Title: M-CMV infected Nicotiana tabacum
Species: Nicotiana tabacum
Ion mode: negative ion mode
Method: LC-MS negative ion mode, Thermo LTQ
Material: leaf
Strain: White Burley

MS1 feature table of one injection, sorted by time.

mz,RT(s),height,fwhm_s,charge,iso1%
311.0,160,7.1e3,2,1,14
319.0,162,8.4e4,2,1,18
431.2,162,2.3e4,2,1,11
275.1,162,6.8e3,2,1,21
261.1,164,9.7e3,2,1,13
319.0,165,4.1e4,2,1,19
683.1,166,7.6e3,2,1,35
472.3,167,1.8e4,2,1,23
164.1,169,8.7e3,3,-,-
515.1,170,7.5e3,3,1,32
171.1,171,3.4e4,5,-,-
203.0,171,2.1e4,3,1,11
472.9,172,1.8e4,2,-,-
303.1,172,8.0e3,2,1,23
386.9,174,2.2e4,2,1,21
430.5,174,6.3e3,2,1,22
686.4,175,5.6e4,2,1,38
198.1,176,1.8e6,2,1,12
396.9,176,1.1e5,2,1,34
398.8,176,7.5e4,2,1,23
396.3,176,2.5e4,3,-,-
281.9,176,9.4e3,3,-,-
620.2,176,7.2e3,2,1,40
634.2,176,6.5e3,2,1,54
243.9,176,6.2e3,2,-,-
259.7,176,1.2e4,2,1,30
419.1,176,1.1e4,2,1,15
636.3,176,8.8e3,2,1,29
421.2,176,7.8e3,2,1,27
234.0,176,6.8e3,2,-,-
269.1,177,3.9e4,2,1,14
470.1,177,8.7e3,1,1,37
469.1,177,7.7e3,2,-,-
702.3,178,1.5e5,2,1,39
681.1,179,3.9e4,2,1,36
716.2,182,1.8e4,2,1,35
686.3,182,6.1e3,2,1,47
227.1,183,2.2e4,2,1,18
215.2,183,8.6e3,2,1,14
188.9,184,4.6e4,2,-,-
190.9,184,3.3e4,2,1,8
485.2,184,1.1e4,2,1,31
684.4,185,1.1e4,2,1,56
686.4,186,4.4e4,2,1,37
385.2,186,3.6e4,2,1,17
716.3,186,2.1e4,2,1,38
445.2,186,7.3e3,2,1,28
702.3,186,1.0e5,2,1,35
387.2,188,5.0e4,2,1,18
431.9,188,8.9e3,2,1,18
242.1,191,4.8e5,3,1,16
244.0,191,4.3e5,2,1,10
486.9,191,3.1e4,2,1,41
484.8,191,2.2e4,2,-,-
488.8,191,1.8e4,2,1,23
486.2,191,1.7e4,3,-,-
779.8,191,1.4e4,3,-,-
777.9,191,1.1e4,2,1,47
684.3,191,8.7e3,2,1,44
509.1,191,6.7e3,2,1,24
716.3,191,1.9e4,4,1,40
229.1,194,7.1e3,2,1,18
535.3,195,8.8e4,3,1,27
598.1,195,8.4e3,3,1,35
571.1,195,6.4e3,3,1,29
698.4,195,2.5e4,2,1,40
413.2,196,9.1e3,2,1,28
684.3,197,6.0e3,2,1,38
475.3,199,8.0e3,2,1,27
521.2,199,8.7e3,2,1,29
837.4,200,9.0e3,2,1,40
821.3,202,1.3e4,2,1,45
417.3,203,1.1e4,2,1,24
449.2,207,5.1e4,2,1,22
454.8,208,1.1e5,2,1,14
411.1,208,4.5e4,2,1,24
837.2,208,1.3e4,2,1,44
220.9,208,8.2e3,2,-,-
453.3,208,6.3e3,3,-,-
519.2,210,8.4e3,2,1,34
601.0,211,7.9e3,2,1,37
625.2,212,1.6e4,2,1,33
647.1,212,7.2e3,2,1,34
299.2,213,5.8e4,2,1,19
169.0,216,8.1e3,2,-,-
431.3,216,6.9e3,2,1,26
239.1,217,6.6e3,2,-,-
413.1,219,2.5e4,2,1,20
456.7,219,1.1e4,2,-,-
431.3,220,1.6e4,2,1,23
821.3,220,1.4e5,2,1,42
481.3,223,2.3e4,3,1,27
542.7,223,6.7e3,3,-,-
463.2,224,1.3e4,2,1,25
803.4,225,7.0e3,2,1,50
517.2,226,1.8e4,2,1,18
415.3,228,1.2e4,2,1,25
821.2,229,6.6e3,2,1,36
325.3,229,9.8e3,2,1,20
835.4,230,9.4e4,2,1,43
341.3,230,6.3e3,2,-,-
369.1,232,3.5e4,2,1,21
481.2,237,1.7e4,6,1,27
92.3,238,1.0e4,13,-,-
357.2,238,6.0e3,2,1,20
369.1,240,1.1e4,2,-,-
819.3,240,2.3e4,2,1,45
371.3,242,2.8e4,2,1,19
242.2,245,3.2e4,2,1,16
472.4,245,6.3e3,4,1,34
959.9,248,9.1e3,4,-,-
158.2,250,2.2e6,2,1,8
157.3,250,4.7e5,2,-,-
92.9,250,4.5e4,118,-,-
805.4,250,1.4e4,2,1,48
317.1,250,1.1e4,3,-,-
449.3,250,7.2e3,2,-,-
654.7,250,7.1e3,2,-,-
327.3,251,9.2e5,2,1,19
156.3,251,6.0e4,3,-,-
677.4,251,7.5e3,2,1,46
155.2,251,1.4e4,3,-,-
656.0,251,1.3e4,1,-,-
349.2,251,1.2e4,2,1,21
363.0,251,9.8e3,3,1,27
948.0,252,9.6e3,2,-,-
321.1,255,7.7e3,2,1,20
327.2,257,2.6e4,2,1,21
821.4,257,7.1e3,2,1,48
835.4,258,7.1e3,2,1,42
329.3,265,3.0e5,2,1,20
659.1,265,7.3e3,2,-,-
803.4,266,1.3e5,2,1,43
825.4,266,6.9e3,3,1,41
329.3,268,2.4e4,2,1,22
532.4,268,6.7e3,2,1,31
92.3,269,9.6e3,3,-,-
307.2,270,7.4e3,2,1,22
456.4,271,1.0e4,2,1,23
311.2,273,1.7e4,2,1,18
325.2,274,9.5e3,2,1,25
329.4,274,7.2e3,2,-,-
523.1,275,7.6e3,2,-,-
309.1,281,1.3e4,2,-,-
453.3,282,1.1e4,2,1,39
715.1,285,1.1e4,2,1,29
187.1,285,6.0e3,2,-,-
83.0,285,7.8e3,124,1,6
293.2,286,2.8e5,2,1,18
587.1,286,1.3e4,3,1,39
377.0,286,1.1e4,2,1,35
305.1,287,7.1e3,2,1,25
92.3,288,1.3e4,15,-,-
673.2,288,7.9e3,2,1,23
423.3,288,6.0e3,2,1,29
447.3,290,1.3e4,2,1,24
615.1,291,6.0e3,3,1,42
483.1,293,1.6e4,1,1,26
489.2,293,6.0e3,2,1,15
197.1,294,3.0e4,2,1,16
423.4,294,1.0e4,1,-,-
397.3,295,2.5e4,2,1,21
440.9,295,2.3e4,1,-,-
667.5,295,8.9e3,3,1,38
309.3,296,4.9e4,2,1,17
291.2,297,2.0e4,1,-,-
277.3,297,1.1e4,2,-,-
437.3,298,9.6e3,2,1,23
263.2,298,8.2e3,2,-,-
265.2,299,1.4e4,2,1,26
189.2,299,1.1e5,3,-,-
226.2,299,1.0e4,2,-,-
190.2,300,7.8e5,2,1,11
188.4,300,3.1e4,2,-,-
291.3,300,2.3e4,1,-,-
171.1,301,1.3e4,3,-,-
92.2,301,7.4e3,7,-,-
505.5,302,2.1e4,2,1,29
309.3,302,1.5e4,3,1,31
292.1,302,1.3e4,2,-,-
380.6,302,6.1e3,2,-,-
337.2,303,1.4e4,3,1,24
428.8,303,1.2e4,2,1,19
697.0,303,6.8e3,2,1,39
311.3,303,2.5e4,5,-,-
365.3,303,1.6e4,1,1,25
250.3,303,8.9e3,2,-,-
474.8,303,6.3e3,2,-,-
277.1,304,1.1e4,2,1,22
483.3,305,7.1e3,3,-,-
112.0,306,4.6e4,247,-,-
447.3,306,3.8e4,2,1,24
437.4,306,1.1e4,1,1,21
183.1,306,6.1e3,119,-,-
267.2,306,7.0e3,2,-,-
791.5,306,6.0e3,3,1,44
365.3,307,1.8e4,2,1,29
529.3,308,3.1e4,2,1,24
383.1,308,1.3e4,3,1,26
194.1,308,9.5e3,2,-,-
